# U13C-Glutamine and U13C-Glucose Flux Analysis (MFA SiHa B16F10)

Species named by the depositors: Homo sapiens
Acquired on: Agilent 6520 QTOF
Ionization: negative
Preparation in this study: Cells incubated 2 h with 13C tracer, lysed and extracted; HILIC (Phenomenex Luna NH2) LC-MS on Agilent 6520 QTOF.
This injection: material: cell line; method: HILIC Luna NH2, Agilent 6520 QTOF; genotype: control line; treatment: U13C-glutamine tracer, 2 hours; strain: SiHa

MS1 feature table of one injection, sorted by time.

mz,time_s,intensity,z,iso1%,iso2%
322.130,501,1.0e3,-,-,-
247.086,503,2.4e3,-,-,-
289.061,503,1.2e3,-,-,-
248.047,503,1.1e3,-,-,-
181.964,505,2.7e3,-,-,-
802.588,505,1.0e3,-,-,-
226.007,506,1.0e3,-,-,-
701.527,507,1.4e3,-,-,-
278.110,507,1.1e3,-,-,-
327.033,507,1.0e3,-,-,-
355.032,507,1.0e3,-,-,-
157.121,508,1.4e3,-,-,-
203.018,509,1.3e3,-,-,-
388.820,510,1.1e3,-,-,-
331.111,510,1.1e3,-,-,-
292.071,511,2.2e3,-,-,-
330.123,511,1.4e3,-,-,-
278.114,511,1.3e3,-,-,-
248.042,512,1.4e3,-,-,-
326.030,512,1.3e3,-,-,-
143.106,512,1.3e3,-,-,-
805.600,512,1.2e3,-,-,-
822.564,515,1.2e3,-,-,-
226.008,515,1.0e3,-,-,-
804.600,516,2.2e3,-,-,-
442.134,517,3.1e3,-,-,-
806.596,517,1.1e3,-,-,-
327.027,518,1.4e3,-,-,-
821.568,519,1.4e3,-,-,-
339.033,520,1.1e3,-,-,-
635.207,522,2.2e3,-,-,-
726.540,522,1.5e3,-,-,-
248.046,522,1.3e3,-,-,-
330.117,522,1.3e3,-,-,-
178.049,522,1.2e3,-,-,-
118.148,523,1.3e3,-,-,-
752.540,523,1.0e3,-,-,-
297.070,524,1.2e3,-,-,-
221.053,525,1.2e3,-,-,-
331.103,526,1.5e3,-,-,-
794.547,527,3.0e3,-,-,-
778.566,527,1.7e3,-,-,-
756.553,527,1.3e3,-,-,-
636.211,527,1.0e3,-,-,-
791.554,528,1.2e3,-,-,-
815.562,529,2.6e3,-,-,-
796.546,529,1.5e3,-,-,-
637.208,530,1.3e3,1,36,-
388.132,530,1.2e3,-,-,-
389.125,531,1.2e3,-,-,-
417.079,532,1.3e3,-,-,-
178.046,532,1.1e3,-,-,-
754.549,533,2.0e3,-,-,-
176.036,534,1.6e3,-,-,-
245.093,534,1.6e3,-,-,-
840.569,534,1.1e3,-,-,-
203.020,535,1.3e3,-,-,-
257.924,537,1.2e3,-,-,-
317.093,537,1.0e3,-,-,-
795.550,538,1.8e3,-,-,-
217.115,539,2.0e3,-,-,-
347.089,539,1.8e3,-,-,-
326.030,539,1.7e3,-,-,-
304.062,539,1.6e3,-,-,-
145.168,540,1.3e3,-,-,-
389.128,543,1.1e3,-,-,-
210.930,544,1.2e3,-,-,-
332.086,544,1.2e3,-,-,-
755.552,545,1.2e3,-,-,-
519.110,545,1.2e3,-,-,-
157.123,545,1.1e3,-,-,-
120.043,546,1.2e3,-,-,-
822.564,546,1.1e3,1,43,-
332.093,546,1.0e3,-,-,-
224.010,550,2.8e3,-,-,-
132.011,550,1.9e3,-,-,-
276.050,550,1.2e3,-,-,-
289.060,551,1.2e3,-,-,-
783.567,552,1.4e3,-,-,-
367.242,553,3.6e3,-,-,-
327.026,553,1.6e3,-,-,-
726.538,553,1.4e3,-,-,-
208.933,556,2.5e3,-,-,-
806.581,558,1.9e3,-,-,-
186.051,558,1.3e3,-,-,-
782.565,559,3.2e3,-,-,-
347.091,559,1.7e3,-,-,-
276.056,559,1.5e3,-,-,-
131.073,560,3.0e3,-,-,-
248.043,560,2.4e3,-,-,-
292.074,560,1.6e3,-,-,-
226.007,560,1.4e3,-,-,-
768.541,560,1.3e3,-,-,-
221.053,560,1.3e3,-,-,-
846.568,560,1.3e3,-,-,-
390.129,560,1.2e3,-,-,-
317.093,560,1.1e3,-,-,-
540.141,561,2.2e3,-,-,-
388.131,561,1.9e3,-,-,-
288.066,561,1.8e3,-,-,-
778.556,561,1.2e3,-,-,-
332.914,561,1.1e3,-,-,-
541.136,562,3.4e3,-,-,-
147.066,562,2.1e3,-,-,-
808.569,562,1.8e3,-,-,-
271.095,562,1.6e3,-,-,-
326.034,562,1.4e3,-,-,-
265.997,562,1.3e3,-,-,-
381.105,562,1.2e3,-,-,-
444.141,562,1.2e3,-,-,-
637.211,562,1.1e3,-,-,-
635.209,563,1.6e3,-,-,-
368.245,563,1.3e3,-,-,-
258.920,564,3.3e3,-,-,-
174.087,564,2.8e3,-,-,-
128.037,564,2.4e3,-,-,-
330.919,564,1.8e3,-,-,-
290.066,564,1.1e3,-,-,-
304.068,565,1.6e3,-,-,-
300.040,565,1.5e3,-,-,-
271.152,565,1.1e3,-,-,-
267.995,565,1.1e3,-,-,-
325.029,566,3.5e3,-,-,-
339.033,566,1.4e3,-,-,-
332.084,566,1.2e3,-,-,-
325.032,567,3.0e3,-,-,-
278.112,567,2.0e3,-,-,-
327.028,567,1.7e3,-,-,-
312.907,567,1.4e3,-,-,-
796.547,567,1.1e3,-,-,-
274.050,569,3.0e3,-,-,-
389.125,569,1.5e3,-,-,-
364.124,569,1.3e3,-,-,-
297.026,569,1.2e3,-,-,-
444.135,569,1.2e3,-,-,-
345.089,570,3.6e3,-,-,-
217.031,570,3.3e3,-,-,-
701.190,570,1.1e3,-,-,-
846.585,570,1.0e3,-,-,-
328.150,571,2.5e3,-,-,-
331.103,571,2.1e3,-,-,-
232.924,571,1.2e3,-,-,-
267.992,571,1.0e3,-,-,-
263.052,572,1.9e3,-,-,-
369.240,573,1.4e3,-,-,-
392.959,573,1.3e3,-,-,-
306.078,573,1.2e3,-,-,-
372.135,573,1.1e3,-,-,-
329.093,574,2.3e3,-,-,-
131.068,574,1.8e3,-,-,-
271.155,574,1.3e3,-,-,-
213.075,574,1.2e3,-,-,-
289.985,574,1.1e3,-,-,-
300.036,575,2.7e3,-,-,-
276.072,575,2.2e3,-,-,-
217.112,575,2.0e3,-,-,-
308.086,575,1.8e3,-,-,-
413.058,575,1.6e3,-,-,-
387.072,575,1.2e3,-,-,-
192.998,576,3.1e3,-,-,-
775.904,576,1.9e3,-,-,-
225.084,576,1.6e3,-,-,-
144.045,576,1.3e3,-,-,-
332.077,576,1.1e3,-,-,-
244.128,576,1.0e3,-,-,-
344.090,577,1.8e3,-,-,-
193.050,577,1.5e3,-,-,-
297.146,577,1.4e3,-,-,-
310.082,577,1.1e3,-,-,-
283.028,577,1.0e3,-,-,-
181.049,578,3.5e3,-,-,-
148.990,578,2.2e3,-,-,-
131.060,578,1.7e3,-,-,-
323.138,578,1.5e3,-,-,-
272.128,578,1.4e3,-,-,-
331.099,578,1.3e3,-,-,-
776.405,579,1.6e3,2,99,-
405.070,580,3.6e3,-,-,-
114.024,580,2.8e3,-,-,-
1010.027,580,1.8e3,1,27,-
203.097,580,1.2e3,-,-,-
173.093,580,1.0e3,-,-,-
269.979,581,2.4e3,-,-,-
287.989,581,1.9e3,-,-,-
279.069,581,1.8e3,-,-,-
89.025,581,1.6e3,-,-,-
252.969,581,1.1e3,-,-,-
263.161,582,3.7e3,-,-,-
419.088,582,2.7e3,-,-,-
130.050,582,2.2e3,-,-,-
116.035,583,1.5e3,-,-,-
525.294,583,1.3e3,-,-,-
802.562,584,1.8e3,-,-,-
272.123,584,1.4e3,-,-,-
524.297,585,3.6e3,-,-,-
420.099,585,2.3e3,-,-,-
315.120,585,1.2e3,-,-,-
757.918,586,1.4e3,1,51,-
249.147,586,1.0e3,-,-,-
420.094,587,2.3e3,-,-,-
